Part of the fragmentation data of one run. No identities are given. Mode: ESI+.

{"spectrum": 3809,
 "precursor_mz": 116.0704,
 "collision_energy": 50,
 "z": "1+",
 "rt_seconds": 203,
 "peaks": {"70.0650": 100, "116.0705": 20}}

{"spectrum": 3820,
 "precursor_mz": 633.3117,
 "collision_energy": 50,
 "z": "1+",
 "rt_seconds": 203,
 "peaks": {"72.0809": 100, "171.1502": 42, "86.0963": 40, "155.8013": 35, "78.9685": 32, "450.9369": 31, "322.6817": 30, "70.0650": 30, "355.9728": 29, "212.9726": 28}}

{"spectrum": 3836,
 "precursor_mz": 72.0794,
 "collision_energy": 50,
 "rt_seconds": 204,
 "peaks": {"55.0541": 100, "72.0807": 94, "57.0572": 15, "53.0385": 2}}

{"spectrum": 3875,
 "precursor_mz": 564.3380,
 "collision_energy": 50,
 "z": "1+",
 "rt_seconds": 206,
 "peaks": {"70.0652": 100, "86.0967": 57, "320.2874": 40, "245.2919": 40, "88.9767": 37}}

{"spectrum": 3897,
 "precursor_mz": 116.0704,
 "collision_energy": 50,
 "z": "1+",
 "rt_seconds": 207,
 "peaks": {"70.0650": 100, "116.0705": 20}}

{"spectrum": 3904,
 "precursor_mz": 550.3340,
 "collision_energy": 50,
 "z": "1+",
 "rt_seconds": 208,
 "peaks": {"228.4267": 100, "228.3956": 19, "235.1184": 9, "298.3065": 7, "66.7811": 7, "305.9469": 6}}

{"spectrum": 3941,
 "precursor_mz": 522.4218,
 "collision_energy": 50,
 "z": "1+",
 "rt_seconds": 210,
 "peaks": {"104.1070": 100, "60.0807": 7}}

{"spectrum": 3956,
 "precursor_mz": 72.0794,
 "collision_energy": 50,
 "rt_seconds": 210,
 "peaks": {"55.0542": 100, "72.0807": 91, "57.0572": 15, "53.0385": 2}}

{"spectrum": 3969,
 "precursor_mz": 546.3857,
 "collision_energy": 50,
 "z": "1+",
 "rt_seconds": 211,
 "peaks": {"72.0807": 100, "70.0651": 74, "171.1481": 43, "86.0965": 36, "184.0564": 33}}

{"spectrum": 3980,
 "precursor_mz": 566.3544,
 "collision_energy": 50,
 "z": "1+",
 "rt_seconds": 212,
 "peaks": {"120.0814": 100, "104.1069": 95, "221.2763": 86, "147.0739": 72}}

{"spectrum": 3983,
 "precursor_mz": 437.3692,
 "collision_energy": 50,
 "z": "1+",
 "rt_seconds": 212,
 "peaks": {"104.1072": 100, "228.4034": 93, "228.4506": 50, "228.3882": 34, "228.3540": 32, "82.6005": 26, "267.3622": 25, "80.0135": 24, "156.4845": 22, "166.5580": 21}}

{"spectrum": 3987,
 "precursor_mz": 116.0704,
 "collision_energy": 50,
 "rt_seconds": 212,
 "peaks": {"70.0650": 100, "116.0705": 20}}

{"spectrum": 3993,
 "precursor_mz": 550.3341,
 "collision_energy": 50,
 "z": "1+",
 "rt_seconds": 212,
 "peaks": {"228.4298": 100, "235.1189": 58, "162.9784": 47, "151.8045": 42, "74.4660": 40}}

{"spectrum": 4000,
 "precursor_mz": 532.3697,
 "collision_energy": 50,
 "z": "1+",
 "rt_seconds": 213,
 "peaks": {"86.0961": 100, "72.0806": 45, "323.6652": 38, "358.2096": 35, "58.0340": 34, "98.8786": 32}}

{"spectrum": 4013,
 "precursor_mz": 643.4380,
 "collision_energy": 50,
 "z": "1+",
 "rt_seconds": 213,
 "peaks": {"72.0808": 100, "86.0964": 92, "116.0705": 91, "70.0650": 89, "185.1669": 52, "509.5867": 42, "406.2007": 39, "410.9602": 37, "411.7701": 36, "517.0519": 35}}

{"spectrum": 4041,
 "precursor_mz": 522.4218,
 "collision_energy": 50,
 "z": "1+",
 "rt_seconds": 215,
 "peaks": {"104.1069": 100, "60.0807": 6}}

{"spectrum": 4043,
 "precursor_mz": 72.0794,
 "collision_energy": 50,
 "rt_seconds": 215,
 "peaks": {"55.0541": 100, "72.0807": 83, "57.0572": 14, "53.0385": 2}}

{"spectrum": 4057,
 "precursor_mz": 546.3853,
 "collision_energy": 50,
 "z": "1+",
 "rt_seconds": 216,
 "peaks": {"228.4174": 100, "72.0809": 21, "306.8092": 6, "79.5810": 6}}

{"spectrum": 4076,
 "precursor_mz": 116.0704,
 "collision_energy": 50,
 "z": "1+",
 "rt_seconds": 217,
 "peaks": {"70.0650": 100, "116.0705": 20}}

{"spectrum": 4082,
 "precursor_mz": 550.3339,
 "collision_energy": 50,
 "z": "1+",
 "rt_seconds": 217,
 "peaks": {"228.4310": 100, "228.3986": 58, "122.4081": 10, "303.6044": 9, "111.1177": 9, "93.9427": 8}}

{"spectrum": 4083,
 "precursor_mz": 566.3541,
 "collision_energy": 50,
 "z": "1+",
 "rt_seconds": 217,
 "peaks": {"120.0809": 100, "72.0809": 94, "447.9543": 77, "86.0967": 60}}

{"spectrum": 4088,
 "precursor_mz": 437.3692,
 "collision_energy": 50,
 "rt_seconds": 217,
 "peaks": {"228.4178": 100, "90.7742": 19, "130.0583": 18, "114.6680": 17, "66.1454": 16, "110.5057": 16, "428.5023": 16, "117.4452": 15}}

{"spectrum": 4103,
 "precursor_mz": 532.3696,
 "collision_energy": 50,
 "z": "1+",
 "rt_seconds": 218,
 "peaks": {"86.0965": 100, "435.2581": 50, "487.7978": 41}}

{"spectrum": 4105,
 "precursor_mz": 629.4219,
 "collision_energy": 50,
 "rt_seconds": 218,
 "peaks": {"70.0651": 100, "200.0915": 37, "249.9876": 36, "234.0927": 36}}

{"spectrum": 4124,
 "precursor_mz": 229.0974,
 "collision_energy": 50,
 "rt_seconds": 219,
 "peaks": {"70.0650": 100, "86.0963": 2, "116.0708": 2}}

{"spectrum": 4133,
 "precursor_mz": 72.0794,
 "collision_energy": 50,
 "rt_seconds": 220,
 "peaks": {"55.0541": 100, "72.0807": 85, "57.0572": 14}}

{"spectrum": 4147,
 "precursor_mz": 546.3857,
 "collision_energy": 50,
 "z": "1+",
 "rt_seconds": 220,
 "peaks": {"228.4179": 100, "72.0807": 24, "70.0650": 9, "228.4434": 8, "111.7566": 6, "65.4148": 6, "92.9686": 6, "250.4242": 6, "96.3759": 5, "86.4414": 5}}

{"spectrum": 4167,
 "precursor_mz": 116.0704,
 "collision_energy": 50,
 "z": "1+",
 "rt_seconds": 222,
 "peaks": {"70.0650": 100, "116.0705": 20}}

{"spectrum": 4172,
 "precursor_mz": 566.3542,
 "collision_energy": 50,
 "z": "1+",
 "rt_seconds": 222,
 "peaks": {"228.4174": 100, "153.7764": 8, "386.9465": 7, "60.6069": 7, "72.0813": 7, "147.6756": 7, "230.2162": 7, "86.2254": 6}}

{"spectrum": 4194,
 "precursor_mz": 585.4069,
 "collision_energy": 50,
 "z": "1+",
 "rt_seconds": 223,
 "peaks": {"228.4176": 100, "351.8372": 6, "109.0124": 6, "337.5853": 6, "113.4057": 6, "127.6992": 6, "116.3243": 6, "73.6581": 5, "447.6362": 5, "71.5213": 5}}

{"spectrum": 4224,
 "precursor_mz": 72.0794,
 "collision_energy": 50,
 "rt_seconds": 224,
 "peaks": {"55.0541": 100, "72.0807": 83, "57.0572": 15}}

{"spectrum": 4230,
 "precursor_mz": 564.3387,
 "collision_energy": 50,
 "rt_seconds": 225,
 "peaks": {"70.0649": 100, "361.3816": 33, "229.1547": 23, "68.9685": 22}}

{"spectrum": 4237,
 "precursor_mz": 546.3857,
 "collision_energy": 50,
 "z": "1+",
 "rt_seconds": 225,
 "peaks": {"70.0652": 100, "72.0807": 75, "226.0395": 49, "78.9110": 48}}

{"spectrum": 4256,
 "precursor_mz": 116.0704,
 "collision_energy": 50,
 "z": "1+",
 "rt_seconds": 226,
 "peaks": {"70.0650": 100, "116.0705": 20}}

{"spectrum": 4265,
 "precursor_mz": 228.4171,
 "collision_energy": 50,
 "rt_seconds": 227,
 "peaks": {"70.0650": 100, "211.1441": 4, "86.0962": 3, "127.0863": 2, "84.0806": 2}}

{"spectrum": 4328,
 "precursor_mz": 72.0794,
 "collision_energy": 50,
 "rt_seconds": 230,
 "peaks": {"55.0541": 100, "72.0807": 93, "57.0572": 15}}

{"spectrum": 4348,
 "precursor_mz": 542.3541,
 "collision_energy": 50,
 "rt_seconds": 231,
 "peaks": {"70.0652": 100, "86.0962": 80, "463.9471": 79, "117.1095": 67, "82.9476": 60}}

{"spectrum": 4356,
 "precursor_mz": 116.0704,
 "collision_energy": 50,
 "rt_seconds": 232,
 "peaks": {"70.0650": 100, "116.0705": 19}}

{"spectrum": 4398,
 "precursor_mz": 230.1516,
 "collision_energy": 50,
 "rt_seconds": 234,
 "peaks": {"70.0650": 100, "71.0683": 54, "86.0962": 4}}

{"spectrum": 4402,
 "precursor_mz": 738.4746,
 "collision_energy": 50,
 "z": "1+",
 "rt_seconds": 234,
 "peaks": {"228.4341": 100, "228.4019": 98, "213.1232": 53, "208.6306": 20, "301.8763": 20, "265.6711": 20, "113.7242": 19}}

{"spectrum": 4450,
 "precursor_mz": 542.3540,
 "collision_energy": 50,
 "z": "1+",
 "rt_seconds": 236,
 "peaks": {"228.4042": 100, "228.4368": 63, "70.0650": 28, "106.9718": 13, "98.7126": 12, "58.9706": 11}}

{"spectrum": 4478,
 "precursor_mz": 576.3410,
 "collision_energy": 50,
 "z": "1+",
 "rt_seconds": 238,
 "peaks": {"228.3989": 100, "70.0650": 95, "228.4460": 87, "307.4252": 29, "390.5218": 28, "175.5417": 26, "217.1131": 23}}

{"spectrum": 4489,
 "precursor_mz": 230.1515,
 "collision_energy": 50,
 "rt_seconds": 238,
 "peaks": {"70.0650": 100, "71.0683": 53}}

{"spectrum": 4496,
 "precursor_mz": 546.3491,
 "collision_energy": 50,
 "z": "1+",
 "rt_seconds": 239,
 "peaks": {"228.4263": 100, "70.0648": 43, "228.3800": 36, "86.0965": 21, "228.4826": 21, "120.2295": 18, "143.6562": 17, "64.4761": 16, "142.7016": 16, "228.3333": 14}}

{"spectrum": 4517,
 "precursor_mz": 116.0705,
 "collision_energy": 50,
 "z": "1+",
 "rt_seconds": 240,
 "peaks": {"70.0650": 100, "116.0705": 21}}

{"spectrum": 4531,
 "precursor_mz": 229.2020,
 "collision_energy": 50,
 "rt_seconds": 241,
 "peaks": {"70.0650": 100}}

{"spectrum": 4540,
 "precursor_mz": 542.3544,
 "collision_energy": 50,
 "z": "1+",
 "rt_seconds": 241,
 "peaks": {"70.0652": 100, "86.0965": 52, "98.0686": 45, "377.7568": 40}}

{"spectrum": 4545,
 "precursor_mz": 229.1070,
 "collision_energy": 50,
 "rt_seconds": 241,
 "peaks": {"70.0650": 100}}

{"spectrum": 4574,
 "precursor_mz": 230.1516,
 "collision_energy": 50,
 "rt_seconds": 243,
 "peaks": {"70.0650": 100, "71.0683": 50}}

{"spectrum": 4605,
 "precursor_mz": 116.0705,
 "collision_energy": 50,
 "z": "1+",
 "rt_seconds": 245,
 "peaks": {"70.0650": 100, "116.0705": 20}}

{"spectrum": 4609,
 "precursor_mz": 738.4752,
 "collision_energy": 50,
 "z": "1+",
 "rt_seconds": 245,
 "peaks": {"213.1231": 100, "228.4073": 99, "116.0710": 25, "113.7747": 13, "182.4091": 12}}

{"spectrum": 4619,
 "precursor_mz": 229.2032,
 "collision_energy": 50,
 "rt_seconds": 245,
 "peaks": {"70.0650": 100}}

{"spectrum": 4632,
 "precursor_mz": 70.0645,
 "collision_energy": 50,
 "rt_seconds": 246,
 "peaks": {"70.0650": 100, "43.0541": 1, "68.0493": 1, "41.0385": 1}}

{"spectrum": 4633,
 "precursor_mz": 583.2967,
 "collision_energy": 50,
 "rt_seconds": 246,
 "peaks": {"70.0652": 100, "74.0714": 50, "264.1834": 41, "549.4502": 33}}

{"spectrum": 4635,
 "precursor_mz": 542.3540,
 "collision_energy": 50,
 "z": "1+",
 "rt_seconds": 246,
 "peaks": {"70.0649": 100, "86.0961": 51, "363.3696": 48, "517.2802": 44}}

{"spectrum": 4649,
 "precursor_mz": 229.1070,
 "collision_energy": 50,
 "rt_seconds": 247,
 "peaks": {"70.0650": 100}}

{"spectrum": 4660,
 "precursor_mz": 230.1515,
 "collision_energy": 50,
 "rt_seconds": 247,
 "peaks": {"70.0650": 100, "71.0683": 51}}

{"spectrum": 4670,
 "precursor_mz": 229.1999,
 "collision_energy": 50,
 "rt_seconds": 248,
 "peaks": {"70.0650": 100}}

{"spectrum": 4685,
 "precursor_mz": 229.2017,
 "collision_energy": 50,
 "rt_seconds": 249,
 "peaks": {"70.0650": 100}}

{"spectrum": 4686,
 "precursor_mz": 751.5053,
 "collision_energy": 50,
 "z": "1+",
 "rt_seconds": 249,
 "peaks": {"213.1234": 100, "116.0709": 19, "171.1494": 17, "199.1436": 13}}

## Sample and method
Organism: Escherichia coli
Acquired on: Thermo Orbitrap Exploris 240
This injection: strain: clinical isolate; material: culture supernatant; time: 2 h; dose: 4x MIC
Study: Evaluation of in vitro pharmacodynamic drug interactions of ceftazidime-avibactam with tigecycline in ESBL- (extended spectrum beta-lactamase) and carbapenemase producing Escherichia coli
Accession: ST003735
